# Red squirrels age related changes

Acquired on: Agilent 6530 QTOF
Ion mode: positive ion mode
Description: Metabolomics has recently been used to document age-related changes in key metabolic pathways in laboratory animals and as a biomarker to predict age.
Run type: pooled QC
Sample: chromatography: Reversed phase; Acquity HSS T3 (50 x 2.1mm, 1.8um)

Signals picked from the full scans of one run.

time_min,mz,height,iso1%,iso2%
25.87,780.582,7.4e3,59,71
25.87,802.591,4.7e3,61,-
25.87,863.624,2.9e3,-,-
25.87,804.575,2.6e3,60,-
25.88,842.602,7.5e3,57,-
25.88,885.583,3.1e3,-,-
25.88,886.599,2.3e3,-,-
25.89,820.619,1.2e4,56,-
25.89,182.969,6.0e3,-,-
25.89,665.512,3.8e3,-,-
25.89,884.608,3.7e3,-,-
25.89,823.614,3.6e3,-,-
25.89,144.969,2.4e3,-,-
25.90,760.612,3.9e3,-,-
25.90,910.542,2.6e3,-,-
25.91,799.638,3.6e3,-,-
25.91,784.588,3.4e3,-,-
25.91,778.578,7.5e3,59,-
25.91,817.644,5.7e3,-,-
25.91,806.575,2.9e3,-,-
25.91,853.683,2.6e3,-,-
25.91,645.310,2.4e3,46,-
25.91,801.580,2.4e3,-,-
25.92,778.574,7.5e3,60,-
25.93,818.618,7.0e3,-,-
25.93,835.616,2.8e3,-,-
25.94,832.594,4.9e3,-,-
25.94,610.542,2.7e3,45,-
25.95,850.632,4.8e3,-,-
25.95,872.603,4.0e3,57,-
25.95,406.301,3.3e3,-,-
25.96,826.631,8.5e3,55,-
25.96,575.504,3.0e3,-,-
25.98,776.579,3.7e3,-,-
25.98,956.556,2.6e3,-,-
25.99,848.615,8.6e3,63,-
25.99,833.609,3.9e3,-,-
25.99,898.582,3.0e3,-,-
26.00,619.295,9.8e3,43,-
26.00,904.596,3.7e3,-,-
26.00,916.558,2.6e3,75,-
26.00,834.100,2.3e3,56,45
26.01,895.576,4.7e3,-,-
26.01,427.294,8.8e3,-,-
26.01,849.108,3.4e3,30,-
26.01,906.553,2.6e3,-,-
26.02,438.793,6.7e3,54,-
26.02,918.566,4.3e3,57,48
26.02,905.601,2.3e3,-,-
26.05,909.548,3.3e3,-,-
26.06,188.980,2.7e3,-,-
26.07,800.656,4.5e3,35,-
26.08,665.511,1.2e4,48,14
26.09,821.632,7.1e3,-,-
26.10,647.325,7.8e3,45,19
26.10,534.393,2.5e3,-,-
26.11,844.618,9.4e3,54,24
26.11,802.626,9.3e3,54,-
26.11,787.618,3.4e3,-,-
26.11,955.555,3.1e3,-,-
26.11,990.545,2.6e3,70,40
26.11,894.572,8.0e3,-,-
26.11,896.573,4.4e3,51,-
26.12,822.635,1.1e4,54,-
26.13,155.002,2.6e3,-,-
26.14,806.638,5.7e3,57,-
26.15,780.586,9.9e3,51,32
26.16,820.619,1.1e4,-,-
26.16,886.623,3.2e3,76,-
26.17,864.649,4.1e3,64,-
26.18,798.636,1.4e4,-,-
26.19,594.582,8.4e3,43,13
26.19,603.522,3.0e3,-,-
26.19,188.979,2.6e3,-,-
26.19,841.645,2.3e3,-,-
26.20,756.591,1.2e4,46,29
26.20,576.572,5.4e3,49,-
26.21,778.574,4.6e3,52,-
26.21,619.531,4.6e3,50,15
26.21,650.572,3.4e3,51,-
26.21,657.489,2.7e3,53,-
26.21,846.731,2.3e3,-,-
26.21,601.520,1.4e4,44,-
26.21,664.589,9.8e3,51,16
26.21,799.657,9.3e3,-,-
26.21,329.242,5.7e3,40,-
26.21,699.518,3.6e3,59,-
26.22,770.604,6.1e3,49,-
26.22,714.453,2.7e3,-,-
26.23,748.623,1.0e4,49,-
26.23,569.369,8.1e3,37,18
26.23,691.529,4.6e3,55,28
26.24,772.618,6.2e3,54,-
26.24,703.538,2.4e3,-,-
26.25,794.601,3.8e3,55,-
26.26,821.647,4.9e3,-,-
26.26,800.665,4.2e3,41,-
26.26,205.987,3.3e3,-,-
26.26,139.982,2.8e3,-,-
26.26,863.648,2.3e3,-,-
26.27,824.621,1.0e4,55,-
26.27,730.576,9.3e3,50,19
26.27,653.480,8.1e3,39,17
26.27,862.630,4.2e3,-,-
26.27,752.559,4.0e3,50,-
26.27,872.766,2.4e3,-,-
26.27,813.667,2.4e3,-,-
26.28,832.647,4.9e3,-,-
26.29,922.785,3.3e3,73,-
26.30,851.711,1.4e4,61,-
26.30,701.550,1.2e4,51,-
26.30,420.794,3.2e3,49,-
26.30,804.617,2.8e3,43,-
26.31,840.647,5.3e3,61,25
26.32,182.971,6.3e3,-,-
26.33,429.321,3.9e3,-,-
26.33,595.383,3.8e3,-,-
26.33,507.334,3.6e3,-,-
26.33,409.165,2.8e3,-,-
26.36,637.488,1.1e4,42,-
26.36,853.717,3.7e3,-,-
26.36,899.714,2.8e3,-,-
26.36,929.750,6.9e3,-,-
26.37,290.927,2.7e3,-,-
26.39,923.794,2.8e3,-,-
26.39,827.706,2.6e3,-,-
26.40,756.594,2.5e3,50,-
26.41,185.109,2.7e3,-,-
26.41,182.973,6.5e3,-,-
26.41,689.571,3.6e3,51,-
26.41,272.947,2.6e3,-,-
26.41,900.763,2.3e3,-,-
26.43,930.755,2.4e3,-,-
26.44,185.111,2.7e3,-,-
26.46,144.968,2.5e3,-,-
26.48,824.649,5.4e3,65,-
26.48,406.796,3.3e3,59,-
26.48,836.626,2.7e3,-,-
26.48,832.593,2.3e3,-,-
26.49,413.312,1.4e4,50,-
26.49,882.591,5.4e3,72,-
26.50,846.638,5.9e3,56,24
26.50,605.316,4.3e3,48,16
26.50,867.619,4.1e3,-,-
26.50,804.585,2.5e3,-,-
26.50,910.563,2.3e3,61,-
26.51,732.590,1.4e4,51,14
26.51,754.575,6.2e3,55,-
26.51,862.629,6.0e3,58,53
26.51,591.497,5.7e3,42,-
26.51,790.664,3.1e3,-,-
26.51,868.608,3.0e3,78,56
26.51,806.602,2.3e3,57,-
26.51,865.685,2.3e3,-,-
26.51,385.773,3.0e3,45,-
26.52,782.596,4.9e3,53,-
26.52,909.568,3.4e3,-,-
26.52,886.609,2.5e3,-,-
26.56,629.518,2.5e3,53,-
26.56,995.658,2.7e3,67,-
26.56,923.781,2.3e3,-,-
26.57,642.559,2.7e3,-,-
26.57,780.576,2.5e3,56,-
26.57,959.966,2.4e3,-,-
26.58,865.713,2.6e3,-,-
26.59,414.794,2.4e3,72,-
26.60,619.298,2.6e3,-,-
26.61,909.589,3.8e3,60,30
26.62,893.632,3.5e3,71,61
26.62,159.000,2.9e3,-,-
26.62,874.636,2.7e3,-,-
26.62,816.677,2.6e3,-,-
26.63,426.320,1.3e4,56,-
26.63,691.530,1.1e4,52,-
26.63,908.605,4.8e3,-,-
26.63,435.306,3.2e3,55,-
26.63,870.607,2.3e3,-,-
26.64,618.582,2.9e3,-,-
26.66,605.477,4.0e3,36,-
26.66,144.972,2.4e3,-,-
26.68,852.699,5.2e3,54,24
26.69,667.529,9.1e3,-,-
26.71,668.568,4.6e3,-,-
26.73,662.606,1.1e4,48,22
26.73,290.930,2.5e3,-,-
26.74,640.620,5.2e3,-,-
26.74,147.954,2.9e3,-,-
26.74,820.662,2.8e3,56,-
26.74,185.111,2.5e3,-,-
26.76,852.715,3.7e3,58,-
26.77,188.979,2.7e3,-,-
26.77,317.242,2.5e3,35,-
26.79,577.521,5.2e3,47,18
26.80,612.559,3.2e3,-,-
26.81,897.768,3.1e3,-,-
26.81,305.019,2.9e3,-,-
26.81,167.068,2.7e3,-,-
26.82,839.644,3.2e3,-,-
26.82,185.107,2.9e3,-,-
26.83,816.650,1.4e4,54,-
